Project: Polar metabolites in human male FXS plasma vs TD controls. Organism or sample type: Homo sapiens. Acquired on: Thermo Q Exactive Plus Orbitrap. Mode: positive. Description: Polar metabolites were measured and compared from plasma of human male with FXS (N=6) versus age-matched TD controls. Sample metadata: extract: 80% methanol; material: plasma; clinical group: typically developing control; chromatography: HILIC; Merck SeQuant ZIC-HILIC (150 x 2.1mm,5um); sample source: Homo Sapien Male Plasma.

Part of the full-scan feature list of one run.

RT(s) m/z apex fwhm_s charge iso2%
10 211.144 3.4e4 10 - -
13 178.133 8.0e4 19 - -
13 564.358 5.7e4 13 - -
15 119.035 3.5e4 12 - -
16 168.102 4.4e4 16 - -
17 339.373 4.8e4 19 - -
17 284.196 3.9e4 12 - -
19 178.116 4.9e4 7 - -
19 424.362 4.0e4 19 - -
19 245.149 3.7e4 9 - -
19 169.108 3.7e4 17 - -
20 136.056 7.4e4 9 - -
20 432.280 5.3e4 19 - -
20 203.102 5.2e4 10 - -
22 193.154 4.6e4 14 - -
23 157.061 4.2e4 26 - -
25 97.040 5.7e4 9 - -
25 215.081 5.2e4 12 - -
25 240.113 4.6e4 12 - -
25 157.045 3.5e4 14 - -
26 237.163 4.6e4 14 - -
26 122.085 3.7e4 19 - -
28 223.165 5.2e4 14 - -
28 214.099 4.6e4 12 - -
28 224.139 3.7e4 23 - -
29 217.097 6.0e4 19 - -
29 100.040 4.4e4 30 - -
29 128.107 4.1e4 14 - -
29 180.077 4.0e4 12 - -
30 270.109 5.5e4 27 - -
30 416.373 5.1e4 23 - -
32 438.378 4.2e4 12 - -
35 178.132 7.6e4 20 - -
35 82.066 5.7e4 25 - -
35 218.092 5.3e4 14 - -
36 237.123 5.1e4 16 - -
36 284.196 4.5e4 6 - -
38 196.080 6.7e4 30 - -
38 373.086 6.6e4 74 - -
38 116.090 6.4e4 71 - -
39 213.113 4.8e4 17 - -
39 226.118 4.3e4 9 - -
41 150.077 4.9e5 25 - -
41 178.133 8.7e4 7 - -
41 251.248 7.0e4 22 - -
41 239.211 5.0e4 26 - -
41 215.081 4.1e4 12 - -
42 319.072 8.4e4 32 - -
42 130.163 6.7e4 26 - -
42 476.306 5.7e4 14 - -
42 180.076 5.5e4 30 - -
42 235.107 5.4e4 20 - -
42 196.097 5.4e4 27 - -
42 233.044 4.6e4 36 - -
43 100.051 5.2e4 9 - -
43 182.165 4.8e4 29 - -
43 130.106 4.3e4 22 - -
45 106.086 2.5e5 98 - -
45 189.066 6.4e4 26 - -
45 181.108 6.4e4 33 - -
45 339.373 5.8e4 13 - -
45 223.064 5.3e4 30 - -
45 100.040 4.7e4 9 - -
46 131.156 6.3e4 22 - -
46 112.112 5.5e4 35 - -
46 257.113 5.4e4 43 - -
46 203.102 5.1e4 20 - -
46 172.112 4.8e4 10 - -
46 339.311 4.7e4 29 - -
46 157.045 4.6e4 6 - -
46 206.081 4.3e4 7 - -
46 236.164 4.0e4 20 - -
46 184.144 3.9e4 10 - -
48 117.066 5.6e4 82 - -
51 130.164 1.2e5 27 - -
51 204.123 6.8e4 29 - -
51 215.157 4.9e4 23 - -
51 101.060 4.1e4 7 - -
51 226.107 3.7e4 16 - -
54 208.022 1.2e5 20 - -
54 130.097 9.5e4 16 - -
54 206.129 5.9e4 12 - -
54 200.058 5.6e4 7 - -
54 172.169 5.1e4 32 - -
54 128.107 5.0e4 7 - -
54 278.065 4.9e4 10 - -
54 409.271 4.6e4 14 - -
54 209.013 4.5e4 16 - -
54 353.207 4.1e4 12 - -
54 111.067 4.1e4 10 - -
55 122.086 4.8e4 23 - -
55 73.085 4.8e4 14 - -
55 164.056 4.4e4 9 - -
55 193.154 4.3e4 10 - -
56 192.174 1.4e5 45 - -
56 163.123 4.4e4 14 - -
56 216.087 4.4e4 7 - -
56 139.988 4.0e4 14 - -
58 141.121 7.6e4 89 - -
58 172.112 5.7e4 17 - -
59 283.175 6.1e4 74 - -
61 157.170 1.3e5 48 - -
61 193.002 6.3e4 59 - -
61 174.077 5.1e4 13 - -
61 237.123 4.8e4 22 - -
61 163.075 4.4e4 20 - -
61 170.117 3.5e4 9 - -
62 233.092 5.2e4 33 - -
62 165.077 5.0e4 27 - -
62 163.108 4.5e4 22 - -
62 97.029 4.2e4 35 - -
64 141.138 5.7e4 51 - -
65 113.090 5.3e4 43 - -
65 132.056 4.5e4 20 - -
68 208.022 9.7e4 20 - -
68 279.058 6.0e4 13 - -
68 113.060 5.3e4 14 - -
68 215.157 4.9e4 12 - -
68 133.079 4.2e4 19 - -
69 206.103 6.7e4 61 - -
69 192.065 5.0e4 12 - -
71 192.088 6.2e4 23 - -
71 184.144 4.7e4 19 - -
72 91.055 3.3e5 27 - -
72 213.232 8.1e4 27 - -
72 196.097 7.2e4 43 - -
72 208.133 4.4e4 16 - -
75 339.373 6.8e4 46 - -
75 235.080 6.7e4 78 - -
75 129.055 6.2e4 22 - -
75 428.275 5.6e4 9 - -
75 73.085 4.9e4 14 - -
75 147.076 4.5e4 13 - -
77 150.055 8.7e4 39 - -
77 136.056 7.2e4 6 - -
77 206.067 6.0e4 48 - -
77 284.196 5.4e4 16 - -
77 241.118 5.3e4 23 - -
77 128.107 5.0e4 42 - -
77 204.065 4.8e4 16 - -
77 206.081 4.8e4 20 - -
78 118.082 1.0e5 27 - -
78 146.117 6.5e4 84 - -
80 337.295 8.8e4 43 - -
80 178.097 8.8e4 25 - -
80 348.070 6.0e4 14 - -
80 154.050 5.8e4 30 - -
80 97.040 5.0e4 7 - -
80 270.108 4.5e4 10 - -
80 128.143 4.2e4 23 - -
81 453.209 7.5e4 88 - -
81 225.087 6.6e4 14 - -
81 200.139 3.8e4 9 - -
82 198.149 1.1e5 29 - -
82 227.139 6.3e4 72 - -
82 277.095 5.8e4 64 - -
82 318.077 4.5e4 6 - -
82 279.059 4.4e4 7 - -
84 150.077 3.9e5 53 - -
84 178.133 1.1e5 58 - -
84 208.023 1.0e5 20 - -
84 178.116 8.2e4 27 - -
84 497.235 6.9e4 74 - -
84 164.067 6.6e4 40 - -
84 85.040 6.1e4 69 - -
84 238.118 6.0e4 42 - -
84 300.201 5.0e4 10 - -
84 120.056 3.8e4 12 - -
85 206.154 3.7e5 49 1 -
85 242.284 7.6e4 55 - -
85 203.139 5.6e4 39 - -
85 163.050 5.2e4 29 - -
85 100.040 5.0e4 27 - -
85 124.052 4.6e4 19 - -
87 238.199 1.5e5 43 - -
87 118.091 9.6e4 46 - -
87 248.077 7.6e4 98 - -
87 150.091 6.9e4 66 - -
87 195.076 6.2e4 75 - -
87 75.056 5.9e4 56 - -
87 200.058 5.8e4 32 - -
87 198.112 5.6e4 22 - -
87 113.060 5.3e4 20 - -
87 261.030 4.9e4 12 - -
88 136.067 8.3e4 45 - -
88 174.077 6.0e4 22 - -
88 158.040 6.0e4 23 - -
88 206.129 6.0e4 22 - -
88 104.037 5.8e4 43 - -
90 150.066 4.9e4 10 - -
91 128.090 7.0e4 101 - -
91 182.165 6.2e4 39 - -
91 215.157 6.2e4 13 - -
91 157.045 5.4e4 14 - -
92 112.039 1.7e5 91 - -
92 165.077 6.2e4 27 - -
92 179.119 6.1e4 17 - -
92 196.080 5.7e4 27 - -
94 225.131 1.0e5 43 - -
94 136.056 7.5e4 26 - -
94 181.108 5.5e4 17 - -
94 239.248 5.0e4 20 - -
94 140.107 4.9e4 19 - -
94 278.065 4.7e4 13 - -
95 126.103 4.2e5 19 - -
95 152.082 1.4e5 105 - -
95 151.097 1.3e5 26 - -
95 178.114 1.0e5 95 - -
95 118.082 9.9e4 16 - -
95 170.092 6.1e4 12 - -
95 409.271 6.0e4 10 - -
95 353.145 5.9e4 27 - -
95 153.077 5.5e4 14 - -
95 244.083 4.9e4 16 - -
95 192.088 4.7e4 9 - -
95 252.144 4.6e4 12 - -
95 228.123 4.4e4 16 - -
97 182.190 8.4e4 33 - -
97 130.050 7.1e4 39 - -
97 146.165 5.5e4 29 - -
97 193.154 4.7e4 32 - -
98 199.217 1.4e5 23 - -
98 585.287 8.2e4 65 - -
98 112.112 6.5e4 9 - -
98 164.067 5.3e4 10 - -
98 208.133 4.8e4 13 - -
98 144.138 4.7e4 10 - -
98 154.072 4.5e4 10 - -
100 118.091 1.0e5 10 - -
100 178.131 9.5e4 62 - -
100 203.121 8.6e4 84 - -
100 241.101 4.6e4 13 - -
100 140.034 4.5e4 7 - -
100 164.056 4.0e4 13 - -
101 130.123 3.7e5 85 - -
101 339.311 1.2e5 42 - -
101 116.144 1.1e5 33 - -
101 178.098 9.4e4 7 - -
101 204.123 7.3e4 26 - -
101 160.076 7.1e4 71 - -
101 222.149 6.9e4 62 - -
101 142.105 6.1e4 62 - -
101 196.133 5.9e4 68 - -
101 225.087 5.6e4 7 - -
103 222.112 1.1e5 92 - -
103 178.129 8.8e4 55 - -
103 344.227 8.1e4 84 - -
103 175.108 6.9e4 101 - -
103 136.076 6.7e4 66 - -
104 204.138 1.4e5 38 - -
105 211.180 1.5e5 36 - -
107 615.459 3.3e5 6 - -
107 620.524 3.0e5 7 - -
107 520.354 2.9e5 9 - -
107 597.448 2.4e5 6 - -
107 622.540 2.2e5 6 - -
107 282.279 1.5e5 6 - -
107 600.466 1.2e5 11 - -
108 475.296 6.0e5 9 1 -
108 573.451 5.8e5 10 1 -
108 492.323 5.3e5 7 1 -
108 594.508 4.9e5 9 - -
108 640.550 4.9e5 9 1 -
108 904.589 4.2e5 6 - -
108 551.467 3.7e5 10 1 -
108 642.566 2.3e5 9 - -
108 596.522 2.1e5 10 - -
108 812.544 2.0e5 9 - -
108 563.428 1.9e5 16 - -
108 638.535 1.8e5 13 - -
108 568.493 1.8e5 11 - -
108 576.500 1.7e5 7 - -
108 566.478 1.3e5 10 - -
110 597.507 5.7e5 9 1 70
110 561.487 5.5e5 9 1 -
110 614.535 5.2e5 9 1 -
110 435.346 5.1e5 9 1 -
110 315.253 4.2e5 11 - -
110 403.356 3.8e5 10 - -
110 207.174 3.7e5 14 - -
110 591.461 3.5e5 13 1 -
110 547.435 3.0e5 10 - -
110 608.488 3.0e5 7 - -
110 533.456 2.9e5 9 1 -
110 680.479 2.8e5 6 - -
110 253.252 2.8e5 10 - -
110 245.226 2.8e5 11 - -
110 334.295 2.7e5 6 - -
110 590.477 2.3e5 6 - -
110 531.439 2.3e5 7 - -
110 740.521 2.3e5 11 - -
110 505.425 2.1e5 13 - -
110 477.393 2.1e5 13 - -
110 887.563 2.1e5 6 - -
110 179.143 2.0e5 18 - -
110 540.462 2.0e5 9 1 -
110 261.221 1.9e5 16 - -
110 421.367 1.9e5 11 - -
110 564.462 1.8e5 13 - -
110 419.351 1.8e5 7 - -
110 265.216 1.7e5 11 - -
110 724.527 1.7e5 13 - -
110 529.426 1.5e5 9 - -
110 437.362 1.5e5 7 - -
110 589.445 1.3e5 13 - -
110 137.132 1.3e5 13 - -
111 523.436 5.7e5 11 1 -
111 87.175 5.1e5 6 - -
111 84.509 4.9e5 4 - -
111 95.086 4.8e5 17 - -
111 430.379 4.5e5 7 1 -
111 768.552 4.4e5 13 1 -
111 549.451 3.8e5 10 1 -
111 89.729 3.6e5 6 - -
111 538.446 2.9e5 13 - -
111 86.727 2.7e5 4 - -
111 391.356 2.7e5 9 - -
111 293.211 2.5e5 17 - -
111 541.446 2.5e5 10 - -
111 567.461 2.4e5 13 - -
111 225.185 2.2e5 13 - -
111 584.488 2.2e5 16 - -
111 189.164 2.0e5 14 - -
111 748.526 2.0e5 10 - -
111 750.542 1.9e5 10 - -
111 764.521 1.9e5 10 - -
111 556.457 1.8e5 13 - -
111 766.536 1.7e5 10 - -
111 181.158 1.7e5 14 - -
111 820.523 1.4e5 7 - -
111 821.623 1.2e5 8 - -
111 571.435 1.2e5 10 - -
111 752.557 1.1e5 11 - -
113 493.388 5.7e5 13 1 -
113 133.101 5.6e5 16 - -
113 503.409 5.0e5 13 1 -
113 530.347 4.9e5 14 1 -
113 501.394 4.1e5 11 1 -
113 84.620 3.9e5 6 - -
113 796.583 3.5e5 17 1 -
113 536.430 3.3e5 11 - -
113 81.070 3.0e5 18 - -
113 796.524 2.7e5 10 - -
113 149.096 2.3e5 13 - -
113 771.606 2.2e5 23 - -
113 510.415 2.1e5 14 - -
113 189.112 2.0e5 13 - -
113 151.112 1.7e5 21 - -
113 508.399 1.7e5 14 - -
113 205.158 1.6e5 16 - -
113 271.205 1.6e5 6 - -
113 147.117 1.5e5 7 - -
113 586.503 1.4e5 11 - -
113 92.733 1.3e5 6 - -
113 379.284 1.1e5 7 - -
113 561.413 1.1e5 9 - -
113 424.362 8.9e4 10 - -
114 763.593 5.2e5 18 - -
114 90.066 5.0e5 17 - -
114 89.842 4.7e5 13 - -
114 491.372 4.1e5 16 - -
114 537.415 4.1e5 11 - -
114 830.568 3.8e5 16 1 -
114 87.511 3.6e5 7 - -
114 805.556 3.3e5 13 - -
114 482.384 3.0e5 13 - -
114 475.378 2.7e5 17 - -
114 517.388 2.5e5 17 - -
114 794.567 2.5e5 13 - -
114 89.954 2.5e5 14 - -
114 391.284 2.4e5 14 - -
114 433.367 2.4e5 13 - -
114 90.178 2.4e5 14 - -
114 512.431 2.2e5 14 - -
114 89.617 2.0e5 13 - -
114 822.634 2.0e5 17 - -
114 480.368 1.9e5 8 - -
114 820.583 1.9e5 7 - -
114 337.200 1.9e5 14 - -
114 107.086 1.7e5 20 - -
114 554.441 1.7e5 11 - -
114 792.552 1.5e5 16 - -
114 199.169 1.4e5 8 - -
114 173.132 1.3e5 13 - -
114 171.101 1.3e5 16 - -
114 431.352 1.3e5 13 - -
114 193.159 1.3e5 17 - -
114 463.377 1.1e5 9 - -
115 447.346 5.1e5 16 1 36
115 86.728 4.6e5 11 - -
115 87.287 3.8e5 8 - -
115 449.362 3.8e5 16 1 -
115 293.190 3.5e5 11 - -
115 226.180 3.4e5 10 - -
115 421.316 2.8e5 11 - -
115 818.603 2.8e5 11 1 -
115 353.195 2.4e5 17 - -
115 484.399 2.4e5 13 - -
115 369.351 2.2e5 24 - -
115 451.378 2.2e5 11 - -
